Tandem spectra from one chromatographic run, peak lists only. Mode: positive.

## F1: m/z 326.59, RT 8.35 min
	100.21 (int. 0.33)
	109.21 (int. 0.05)
	123.20 (int. 0.04)
	154.28 (int. 0.10)
	173.54 (int. 0.11)
	186.33 (int. 0.20)
	268.49 (int. 0.34)
	269.50 (int. 0.04)
	326.53 (int. 0.06)
	326.59 (int. 1.00)

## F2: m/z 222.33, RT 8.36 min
	58.12 (int. 0.49)
	91.14 (int. 0.31)
	112.08 (int. 0.17)
	119.17 (int. 0.45)
	135.18 (int. 0.29)
	163.20 (int. 0.17)
	178.30 (int. 0.40)
	222.33 (int. 1.00)
	222.37 (int. 0.14)
	222.41 (int. 0.40)

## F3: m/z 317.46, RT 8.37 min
	99.14 (int. 0.60)
	167.27 (int. 0.25)
	173.54 (int. 0.26)
	175.28 (int. 0.16)
	203.31 (int. 0.37)
	221.34 (int. 0.19)
	257.35 (int. 0.15)
	257.38 (int. 0.81)
	285.41 (int. 0.87)
	317.54 (int. 1.00)

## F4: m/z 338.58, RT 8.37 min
	70.13 (int. 0.08)
	152.22 (int. 0.04)
	159.09 (int. 0.03)
	215.13 (int. 0.11)
	233.16 (int. 0.20)
	251.19 (int. 0.05)
	252.17 (int. 0.05)
	320.54 (int. 0.05)
	321.49 (int. 0.04)
	338.58 (int. 1.00)

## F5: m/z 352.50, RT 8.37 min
	99.14 (int. 0.51)
	167.27 (int. 0.21)
	175.29 (int. 0.19)
	203.31 (int. 0.49)
	221.34 (int. 0.59)
	239.36 (int. 0.25)
	257.35 (int. 0.51)
	275.38 (int. 0.15)
	317.43 (int. 1.00)
	352.55 (int. 0.12)

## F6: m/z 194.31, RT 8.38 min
	58.12 (int. 0.20)
	71.03 (int. 0.07)
	89.08 (int. 0.07)
	107.16 (int. 0.12)
	112.08 (int. 0.11)
	112.10 (int. 0.08)
	130.15 (int. 0.26)
	135.18 (int. 0.89)
	149.21 (int. 0.10)
	194.31 (int. 1.00)

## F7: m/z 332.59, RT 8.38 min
	149.21 (int. 0.24)
	173.54 (int. 0.11)
	173.55 (int. 0.29)
	251.29 (int. 0.04)
	291.41 (int. 0.04)
	292.41 (int. 0.14)
	314.56 (int. 0.34)
	315.56 (int. 0.05)
	332.55 (int. 0.06)
	332.59 (int. 1.00)

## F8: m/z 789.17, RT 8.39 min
	171.27 (int. 0.18)
	173.54 (int. 0.47)
	173.55 (int. 0.35)
	173.56 (int. 0.13)
	203.33 (int. 0.16)
	227.35 (int. 0.57)
	245.38 (int. 0.61)
	259.41 (int. 0.40)
	429.67 (int. 1.00)
	430.68 (int. 0.23)

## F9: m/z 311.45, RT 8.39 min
	135.18 (int. 0.21)
	161.26 (int. 0.22)
	173.54 (int. 0.24)
	196.29 (int. 0.08)
	209.32 (int. 0.19)
	237.35 (int. 0.15)
	270.55 (int. 0.10)
	311.45 (int. 1.00)
	311.47 (int. 0.22)
	311.49 (int. 0.09)

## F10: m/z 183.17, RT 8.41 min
	59.99 (int. 0.16)
	73.01 (int. 0.21)
	114.08 (int. 1.00)
	119.09 (int. 0.66)
	123.20 (int. 0.14)
	132.11 (int. 0.48)
	142.12 (int. 0.52)
	155.14 (int. 0.46)
	160.13 (int. 0.14)
	173.54 (int. 0.15)

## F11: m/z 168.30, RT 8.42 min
	69.14 (int. 0.04)
	81.15 (int. 0.03)
	85.04 (int. 0.06)
	108.19 (int. 0.03)
	109.17 (int. 0.04)
	110.17 (int. 0.03)
	111.18 (int. 0.11)
	112.19 (int. 0.14)
	150.28 (int. 0.05)
	168.30 (int. 1.00)

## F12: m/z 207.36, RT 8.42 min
	57.02 (int. 0.03)
	57.13 (int. 0.03)
	85.04 (int. 1.00)
	89.15 (int. 0.06)
	103.07 (int. 0.21)
	121.10 (int. 0.08)
	126.11 (int. 0.24)
	144.14 (int. 0.17)
	167.18 (int. 0.03)

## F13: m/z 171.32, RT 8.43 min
	55.11 (int. 0.22)
	70.13 (int. 0.04)
	72.12 (int. 0.73)
	83.17 (int. 0.21)
	89.04 (int. 0.07)
	89.16 (int. 0.68)
	118.33 (int. 0.03)
	131.10 (int. 0.05)
	149.12 (int. 0.03)
	171.32 (int. 1.00)

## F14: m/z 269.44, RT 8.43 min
	101.16 (int. 0.75)
	107.19 (int. 0.63)
	129.18 (int. 0.31)
	133.23 (int. 0.33)
	173.30 (int. 0.40)
	197.33 (int. 0.46)
	215.36 (int. 0.45)
	233.38 (int. 0.86)
	251.41 (int. 1.00)
	269.44 (int. 0.36)

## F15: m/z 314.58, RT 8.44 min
	86.18 (int. 0.07)
	100.21 (int. 1.00)
	114.24 (int. 0.08)
	149.21 (int. 0.28)
	173.54 (int. 0.11)
	175.19 (int. 0.10)
	214.39 (int. 0.07)
	215.26 (int. 0.14)
	314.56 (int. 0.18)
	314.58 (int. 0.12)

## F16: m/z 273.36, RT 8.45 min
	57.09 (int. 0.35)
	59.11 (int. 0.16)
	99.18 (int. 0.24)
	117.19 (int. 0.09)
	173.55 (int. 0.07)
	175.19 (int. 1.00)
	187.20 (int. 0.42)
	215.26 (int. 0.87)
	273.36 (int. 0.08)
	273.44 (int. 0.16)

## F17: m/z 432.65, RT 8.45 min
	126.18 (int. 0.18)
	136.20 (int. 0.28)
	138.19 (int. 1.00)
	144.21 (int. 0.21)
	168.23 (int. 0.33)
	173.54 (int. 0.54)
	173.55 (int. 0.11)
	186.26 (int. 0.23)
	432.69 (int. 0.11)
	432.74 (int. 0.17)

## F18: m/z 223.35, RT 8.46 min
	85.11 (int. 0.40)
	114.08 (int. 1.00)
	123.20 (int. 0.47)
	139.25 (int. 0.51)
	142.10 (int. 0.35)
	155.14 (int. 0.37)
	160.13 (int. 0.43)
	165.25 (int. 0.34)
	223.35 (int. 0.98)
	223.44 (int. 0.54)

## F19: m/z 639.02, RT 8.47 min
	139.30 (int. 0.03)
	173.54 (int. 0.14)
	173.55 (int. 0.04)
	382.63 (int. 0.03)
	472.77 (int. 0.03)
	476.81 (int. 0.56)
	477.81 (int. 0.17)
	492.78 (int. 0.03)
	527.24 (int. 0.02)
	639.02 (int. 1.00)

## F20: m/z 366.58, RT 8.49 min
	94.16 (int. 0.05)
	119.18 (int. 0.05)
	134.19 (int. 0.08)
	173.54 (int. 0.05)
	212.33 (int. 0.23)
	213.33 (int. 0.04)
	325.36 (int. 0.04)
	366.56 (int. 0.05)
	366.58 (int. 1.00)
	366.66 (int. 0.06)

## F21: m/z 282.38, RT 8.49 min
	173.54 (int. 0.11)
	173.55 (int. 0.13)
	227.28 (int. 0.15)
	245.31 (int. 0.26)
	259.34 (int. 0.52)
	277.37 (int. 0.51)
	282.38 (int. 0.29)
	282.42 (int. 1.00)
	282.50 (int. 0.13)
	282.56 (int. 0.09)

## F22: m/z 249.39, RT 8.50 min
	85.04 (int. 1.00)
	103.07 (int. 0.18)
	109.21 (int. 0.14)
	111.15 (int. 0.13)
	126.11 (int. 0.39)
	137.23 (int. 0.18)
	144.14 (int. 0.33)
	167.18 (int. 0.09)
	203.31 (int. 0.10)
	249.40 (int. 0.17)

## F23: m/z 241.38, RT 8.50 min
	83.13 (int. 0.27)
	111.15 (int. 1.00)
	115.15 (int. 0.46)
	132.10 (int. 0.27)
	163.27 (int. 0.63)
	173.54 (int. 0.39)
	181.30 (int. 0.70)
	191.30 (int. 0.51)
	209.32 (int. 0.62)
	227.35 (int. 0.30)

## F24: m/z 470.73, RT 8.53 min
	257.38 (int. 0.47)
	285.41 (int. 0.33)
	317.46 (int. 0.63)
	318.47 (int. 0.10)
	408.62 (int. 0.44)
	409.63 (int. 0.10)
	421.63 (int. 0.13)
	425.67 (int. 0.11)
	453.69 (int. 0.20)
	470.73 (int. 1.00)

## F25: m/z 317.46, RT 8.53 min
	99.14 (int. 0.17)
	173.54 (int. 0.12)
	203.31 (int. 0.07)
	229.36 (int. 0.13)
	257.35 (int. 0.07)
	257.38 (int. 1.00)
	258.39 (int. 0.07)
	285.41 (int. 0.16)
	317.46 (int. 0.17)
	317.54 (int. 0.18)

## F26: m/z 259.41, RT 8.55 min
	93.16 (int. 0.16)
	121.22 (int. 0.57)
	135.25 (int. 0.16)
	139.25 (int. 0.26)
	145.25 (int. 0.17)
	163.27 (int. 0.33)
	181.30 (int. 0.15)
	185.30 (int. 0.15)
	227.35 (int. 0.44)
	245.38 (int. 1.00)

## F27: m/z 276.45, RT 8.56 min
	121.22 (int. 0.22)
	135.25 (int. 0.07)
	139.25 (int. 0.12)
	145.24 (int. 0.06)
	163.27 (int. 0.16)
	181.30 (int. 0.08)
	191.30 (int. 0.06)
	227.35 (int. 0.15)
	245.38 (int. 1.00)
	259.41 (int. 0.10)

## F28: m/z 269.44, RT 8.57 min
	101.16 (int. 0.80)
	105.17 (int. 0.28)
	107.19 (int. 0.71)
	129.18 (int. 0.29)
	133.23 (int. 0.32)
	173.30 (int. 0.38)
	197.33 (int. 0.55)
	215.36 (int. 0.48)
	233.38 (int. 0.96)
	251.41 (int. 1.00)

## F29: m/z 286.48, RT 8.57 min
	101.16 (int. 0.37)
	107.19 (int. 0.34)
	123.24 (int. 0.19)
	129.18 (int. 0.19)
	197.33 (int. 0.26)
	215.36 (int. 0.27)
	233.38 (int. 0.59)
	245.38 (int. 0.38)
	251.41 (int. 0.94)
	269.44 (int. 1.00)

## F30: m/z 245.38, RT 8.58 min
	79.13 (int. 0.26)
	81.15 (int. 0.20)
	93.16 (int. 0.36)
	121.22 (int. 0.97)
	135.25 (int. 0.29)
	139.25 (int. 0.48)
	163.27 (int. 0.48)
	181.30 (int. 0.19)
	227.35 (int. 0.52)
	245.38 (int. 1.00)

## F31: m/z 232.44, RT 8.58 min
	106.07 (int. 0.24)
	129.22 (int. 0.03)
	147.25 (int. 0.04)
	150.10 (int. 0.08)
	168.13 (int. 0.09)
	173.54 (int. 0.18)
	174.30 (int. 0.03)
	191.17 (int. 0.07)
	232.40 (int. 0.05)
	232.44 (int. 1.00)

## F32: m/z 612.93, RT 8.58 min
	125.22 (int. 0.11)
	171.27 (int. 0.13)
	173.55 (int. 0.28)
	189.30 (int. 0.24)
	227.35 (int. 0.58)
	231.35 (int. 0.12)
	245.38 (int. 0.80)
	259.41 (int. 0.09)
	415.64 (int. 1.00)
	416.65 (int. 0.28)

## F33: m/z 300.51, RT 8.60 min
	69.14 (int. 0.02)
	100.21 (int. 0.05)
	109.21 (int. 0.06)
	114.24 (int. 0.75)
	137.23 (int. 0.02)
	154.28 (int. 0.34)
	186.33 (int. 1.00)
	300.55 (int. 0.10)

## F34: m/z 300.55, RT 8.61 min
	114.24 (int. 0.61)
	115.25 (int. 0.38)
	141.23 (int. 0.15)
	154.28 (int. 0.21)
	155.28 (int. 0.24)
	173.54 (int. 0.17)
	173.55 (int. 0.18)
	186.33 (int. 0.62)
	187.34 (int. 1.00)
	214.18 (int. 0.14)

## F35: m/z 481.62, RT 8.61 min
	168.05 (int. 0.13)
	173.54 (int. 0.23)
	191.17 (int. 0.13)
	250.21 (int. 0.12)
	295.32 (int. 1.00)
	296.32 (int. 0.07)
	313.34 (int. 0.31)
	336.38 (int. 0.18)
	481.62 (int. 0.72)
	481.75 (int. 0.07)

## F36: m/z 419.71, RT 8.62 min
	71.16 (int. 0.17)
	85.19 (int. 0.09)
	123.18 (int. 0.72)
	125.22 (int. 0.10)
	149.17 (int. 0.32)
	173.54 (int. 0.30)
	402.62 (int. 0.07)
	419.62 (int. 0.09)
	419.66 (int. 0.26)
	419.71 (int. 1.00)

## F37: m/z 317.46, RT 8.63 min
	173.54 (int. 0.20)
	229.36 (int. 1.00)
	255.40 (int. 0.11)
	257.38 (int. 0.62)
	271.41 (int. 0.49)
	289.44 (int. 0.56)
	299.44 (int. 0.37)
	317.46 (int. 0.21)
	317.49 (int. 0.07)
	317.54 (int. 0.14)

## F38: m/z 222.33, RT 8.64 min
	58.12 (int. 0.41)
	91.14 (int. 0.28)
	119.17 (int. 0.42)
	124.20 (int. 0.42)
	135.18 (int. 0.30)
	163.20 (int. 0.19)
	178.30 (int. 0.39)
	194.35 (int. 0.33)
	222.33 (int. 1.00)
	222.37 (int. 0.65)

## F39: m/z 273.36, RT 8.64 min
	107.16 (int. 0.08)
	117.19 (int. 0.15)
	173.54 (int. 0.10)
	175.19 (int. 1.00)
	187.20 (int. 0.76)
	205.23 (int. 0.07)
	215.26 (int. 0.90)
	241.38 (int. 0.07)
	273.36 (int. 0.10)
	273.44 (int. 0.12)

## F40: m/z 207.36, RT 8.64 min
	57.02 (int. 0.02)
	57.13 (int. 0.03)
	85.04 (int. 1.00)
	89.15 (int. 0.06)
	103.07 (int. 0.21)
	121.10 (int. 0.07)
	126.11 (int. 0.21)
	144.14 (int. 0.16)
	167.18 (int. 0.03)
	207.40 (int. 0.04)

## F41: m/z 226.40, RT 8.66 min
	83.17 (int. 0.23)
	85.04 (int. 1.00)
	118.10 (int. 0.42)
	141.14 (int. 0.22)
	144.14 (int. 0.33)
	162.17 (int. 0.49)
	163.31 (int. 0.24)
	180.35 (int. 0.47)
	185.21 (int. 0.26)
	226.40 (int. 0.62)

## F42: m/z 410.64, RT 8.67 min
	86.18 (int. 0.15)
	104.21 (int. 0.80)
	109.21 (int. 0.06)
	173.54 (int. 0.10)
	173.55 (int. 0.15)
	184.26 (int. 1.00)
	227.39 (int. 0.13)
	347.40 (int. 0.07)
	392.61 (int. 0.07)
	410.64 (int. 0.51)

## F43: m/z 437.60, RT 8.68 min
	71.13 (int. 0.08)
	173.54 (int. 0.21)
	267.31 (int. 0.07)
	267.32 (int. 0.09)
	269.32 (int. 1.00)
	292.36 (int. 0.13)
	310.34 (int. 0.09)
	392.50 (int. 0.22)
	437.60 (int. 0.94)
	437.65 (int. 0.11)

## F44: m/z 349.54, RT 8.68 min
	141.16 (int. 0.09)
	146.85 (int. 0.07)
	146.85 (int. 0.07)
	156.36 (int. 0.07)
	173.55 (int. 0.06)
	231.37 (int. 0.08)
	328.69 (int. 0.06)
	349.51 (int. 0.17)
	349.55 (int. 1.00)
	349.60 (int. 0.11)

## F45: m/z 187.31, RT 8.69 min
	55.11 (int. 0.16)
	83.17 (int. 0.28)
	88.11 (int. 1.00)
	105.15 (int. 0.04)
	142.21 (int. 0.03)
	187.31 (int. 0.49)

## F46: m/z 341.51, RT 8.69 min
	89.15 (int. 0.61)
	121.22 (int. 0.06)
	139.15 (int. 0.17)
	145.27 (int. 0.28)
	169.34 (int. 0.12)
	173.54 (int. 0.12)
	295.57 (int. 0.10)
	307.49 (int. 0.06)
	341.51 (int. 0.09)
	341.62 (int. 1.00)

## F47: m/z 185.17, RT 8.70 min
	85.04 (int. 1.00)
	103.07 (int. 0.14)
	117.09 (int. 0.12)
	118.10 (int. 0.25)
	121.08 (int. 0.11)
	126.11 (int. 0.09)
	144.14 (int. 0.13)
	173.54 (int. 0.16)
	173.55 (int. 0.18)
	185.38 (int. 0.09)

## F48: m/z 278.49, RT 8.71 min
	170.10 (int. 0.02)
	173.55 (int. 0.02)
	201.25 (int. 0.02)
	214.13 (int. 0.02)
	219.27 (int. 0.30)
	237.17 (int. 0.02)
	246.39 (int. 0.02)
	278.45 (int. 0.02)
	278.49 (int. 1.00)
	278.52 (int. 0.03)

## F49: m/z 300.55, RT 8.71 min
	95.18 (int. 0.11)
	97.20 (int. 0.07)
	123.20 (int. 0.02)
	140.25 (int. 0.27)
	172.30 (int. 1.00)
	173.31 (int. 0.04)
	300.55 (int. 0.06)

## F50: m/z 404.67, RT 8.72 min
	85.19 (int. 0.03)
	107.19 (int. 0.03)
	123.18 (int. 0.09)
	125.22 (int. 0.03)
	136.20 (int. 1.00)
	137.19 (int. 0.12)
	137.20 (int. 0.33)
	173.54 (int. 0.03)
	173.55 (int. 0.03)
	387.64 (int. 0.04)

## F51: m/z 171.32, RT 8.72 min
	55.11 (int. 0.25)
	57.13 (int. 0.04)
	72.12 (int. 0.77)
	83.11 (int. 0.03)
	83.17 (int. 0.18)
	89.04 (int. 0.05)
	89.16 (int. 0.52)
	130.29 (int. 0.06)
	149.12 (int. 0.07)
	171.32 (int. 1.00)

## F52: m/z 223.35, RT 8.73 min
	57.00 (int. 0.09)
	93.16 (int. 0.12)
	98.07 (int. 0.11)
	114.08 (int. 1.00)
	132.10 (int. 0.17)
	135.25 (int. 0.10)
	142.10 (int. 0.58)
	155.14 (int. 0.09)
	160.13 (int. 0.22)
	223.44 (int. 0.17)

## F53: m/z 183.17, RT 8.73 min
	57.00 (int. 0.19)
	59.99 (int. 0.15)
	73.01 (int. 0.14)
	114.08 (int. 1.00)
	119.09 (int. 0.66)
	123.20 (int. 0.14)
	132.10 (int. 0.40)
	142.12 (int. 0.52)
	155.14 (int. 0.34)
	173.55 (int. 0.30)

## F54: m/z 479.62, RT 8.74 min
	166.05 (int. 0.10)
	173.55 (int. 0.15)
	189.17 (int. 0.09)
	248.21 (int. 0.12)
	293.31 (int. 1.00)
	294.32 (int. 0.07)
	311.34 (int. 0.25)
	334.38 (int. 0.11)
	479.62 (int. 0.55)
	479.70 (int. 0.08)

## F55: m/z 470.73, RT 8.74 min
	173.54 (int. 0.11)
	257.38 (int. 0.53)
	285.41 (int. 0.71)
	317.46 (int. 0.84)
	318.47 (int. 0.11)
	408.62 (int. 0.57)
	409.63 (int. 0.11)
	425.66 (int. 0.15)
	453.69 (int. 0.15)
	470.73 (int. 1.00)

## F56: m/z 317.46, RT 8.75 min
	99.14 (int. 0.16)
	173.54 (int. 0.07)
	221.34 (int. 0.07)
	229.36 (int. 0.16)
	257.38 (int. 1.00)
	258.39 (int. 0.06)
	285.41 (int. 0.27)
	317.46 (int. 0.11)
	317.54 (int. 0.16)
	317.57 (int. 0.17)

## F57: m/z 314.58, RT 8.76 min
	69.14 (int. 0.05)
	109.21 (int. 0.07)
	142.30 (int. 1.00)
	149.21 (int. 0.11)
	154.28 (int. 0.35)
	172.30 (int. 0.78)
	175.19 (int. 0.04)
	187.20 (int. 0.05)
	215.26 (int. 0.12)
	314.58 (int. 0.12)

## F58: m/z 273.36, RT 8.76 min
	99.08 (int. 0.05)
	107.16 (int. 0.06)
	115.17 (int. 0.06)
	117.19 (int. 0.12)
	173.54 (int. 0.08)
	175.19 (int. 0.62)
	187.20 (int. 0.59)
	215.26 (int. 1.00)
	273.36 (int. 0.06)
	273.44 (int. 0.08)

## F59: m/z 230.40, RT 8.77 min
	69.14 (int. 0.24)
	95.18 (int. 0.09)
	107.19 (int. 0.09)
	135.25 (int. 0.30)
	152.29 (int. 0.13)
	153.28 (int. 0.24)
	156.33 (int. 0.13)
	173.54 (int. 0.10)
	198.35 (int. 1.00)
	230.42 (int. 0.10)

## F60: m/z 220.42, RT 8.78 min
	55.99 (int. 0.07)
	97.06 (int. 0.06)
	115.09 (int. 0.24)
	120.20 (int. 0.03)
	138.12 (int. 0.13)
	173.54 (int. 0.05)
	179.28 (int. 0.03)
	220.35 (int. 0.04)
	220.39 (int. 0.04)
	220.42 (int. 1.00)

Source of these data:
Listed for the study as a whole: Synechococcus, environmental samples
Acquired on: Orbitrap ID-X
Method: Orbitrap ID-X, positive mode, MS2
Material: algal extract
Extract: PPL solid-phase extraction
Title: DOM Interlab-LCMS 2021 - lab13
